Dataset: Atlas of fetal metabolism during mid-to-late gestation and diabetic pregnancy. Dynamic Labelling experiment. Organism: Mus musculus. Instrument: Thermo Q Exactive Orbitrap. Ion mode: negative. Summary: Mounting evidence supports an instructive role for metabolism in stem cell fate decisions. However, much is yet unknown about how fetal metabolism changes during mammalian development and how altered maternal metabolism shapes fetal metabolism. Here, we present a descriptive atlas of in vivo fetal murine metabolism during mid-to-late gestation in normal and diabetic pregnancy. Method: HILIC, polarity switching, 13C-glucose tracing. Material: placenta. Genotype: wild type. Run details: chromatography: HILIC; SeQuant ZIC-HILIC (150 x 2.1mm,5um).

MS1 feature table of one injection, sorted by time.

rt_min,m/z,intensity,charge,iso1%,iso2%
7.24,278.0333,4.8e4,-,-,-
7.29,178.0337,2.5e5,-,-,-
7.29,108.0110,2.0e5,-,-,-
7.29,109.0393,1.7e5,-,-,-
7.29,253.0557,1.5e5,-,-,-
7.29,423.0939,1.4e5,-,-,-
7.29,402.1632,1.3e5,-,-,-
7.29,253.0011,1.3e5,-,-,-
7.29,201.0199,1.1e5,-,-,-
7.29,234.9903,9.5e4,-,-,-
7.29,421.0782,7.6e4,-,-,-
7.29,357.0262,6.9e4,-,-,-
7.29,193.0341,6.7e4,-,-,-
7.29,270.0645,5.8e4,-,-,-
7.29,319.0467,4.9e4,-,-,-
7.29,83.0237,4.8e4,-,-,-
7.34,114.0182,2.3e5,-,-,-
7.34,521.0312,2.3e5,-,-,-
7.34,278.9976,1.9e5,-,-,-
7.34,159.0284,1.8e5,-,-,-
7.34,197.0536,1.8e5,-,-,-
7.34,356.9745,1.7e5,-,-,-
7.34,125.0342,1.7e5,-,-,-
7.34,396.0173,1.2e5,-,-,-
7.34,286.9770,1.1e5,-,-,-
7.34,146.0577,9.9e4,-,-,-
7.34,771.0608,8.5e4,-,-,-
7.34,101.0706,8.4e4,-,-,-
7.34,322.0202,7.6e4,-,-,-
7.34,646.0463,7.0e4,-,-,-
7.34,393.0466,6.8e4,-,-,-
7.34,95.0237,4.9e4,-,-,-
7.34,470.0594,3.5e4,-,-,-
7.34,202.0710,2.9e4,-,-,-
7.34,97.0393,2.8e4,-,-,-
7.40,188.1028,1.2e5,-,-,-
7.40,385.0611,1.0e5,-,-,-
7.40,568.1529,1.0e5,-,-,-
7.40,521.1273,7.2e4,-,-,-
7.40,245.0113,7.2e4,-,-,-
7.40,161.0553,3.9e4,-,-,-
7.40,305.0631,3.4e4,-,-,-
7.45,522.0861,2.3e5,-,-,-
7.45,196.0272,2.3e5,-,-,-
7.45,367.0504,2.2e5,1,16,-
7.45,349.0647,1.8e5,1,35,-
7.45,376.1000,1.4e5,1,30,-
7.45,365.1341,1.1e5,-,-,-
7.45,424.0320,8.2e4,-,-,-
7.45,309.1081,6.8e4,-,-,-
7.45,259.0564,6.7e4,-,-,-
7.45,294.0643,6.6e4,-,-,-
7.45,382.1205,6.6e4,-,-,-
7.45,514.1051,6.1e4,-,-,-
7.45,351.0711,5.9e4,-,-,-
7.45,275.0224,5.6e4,-,-,-
7.45,278.0418,5.5e4,-,-,-
7.45,187.1074,5.1e4,-,-,-
7.45,82.0284,4.6e4,-,-,-
7.45,319.1134,3.7e4,-,-,-
7.45,557.1418,3.4e4,-,-,-
7.45,300.0250,2.3e4,-,-,-
7.50,313.1121,2.3e5,-,-,-
7.50,73.5678,2.2e5,-,-,-
7.50,396.1133,1.5e5,-,-,-
7.50,808.1690,1.3e5,-,-,-
7.50,149.0739,1.3e5,-,-,-
7.50,667.1162,1.1e5,-,-,-
7.50,145.0967,1.0e5,-,-,-
7.50,545.0686,8.9e4,-,-,-
7.50,291.0829,8.4e4,-,-,-
7.50,356.1483,7.1e4,-,-,-
7.50,73.5666,5.6e4,-,-,-
7.50,873.1874,5.4e4,-,-,-
7.50,73.6793,5.3e4,-,-,-
7.50,408.0104,4.7e4,-,-,-
7.50,183.0165,4.4e4,-,-,-
7.50,431.0959,4.1e4,-,-,-
7.50,187.0963,2.3e4,-,-,-
7.55,221.0759,1.6e5,-,-,-
7.55,492.1431,1.5e5,-,-,-
7.55,333.0582,1.3e5,-,-,-
7.55,471.0881,1.0e5,-,-,-
7.55,299.0965,8.5e4,-,-,-
7.55,540.0956,3.9e4,-,-,-
7.55,433.0552,2.3e4,-,-,-
7.61,346.0743,2.2e5,-,-,-
7.61,616.1759,2.1e5,-,-,-
7.61,534.1292,1.5e5,-,-,-
7.61,520.1499,1.5e5,-,-,-
7.61,226.0322,1.4e5,-,-,-
7.61,428.0657,1.4e5,-,-,-
7.61,527.1396,1.1e5,-,-,-
7.61,633.1428,1.1e5,1,35,-
7.61,619.1457,8.9e4,-,-,-
7.61,639.1618,8.3e4,-,-,-
7.61,693.1385,6.9e4,-,-,-
7.61,656.1822,6.6e4,-,-,-
7.61,625.1649,6.4e4,-,-,-
7.61,464.1065,6.4e4,-,-,-
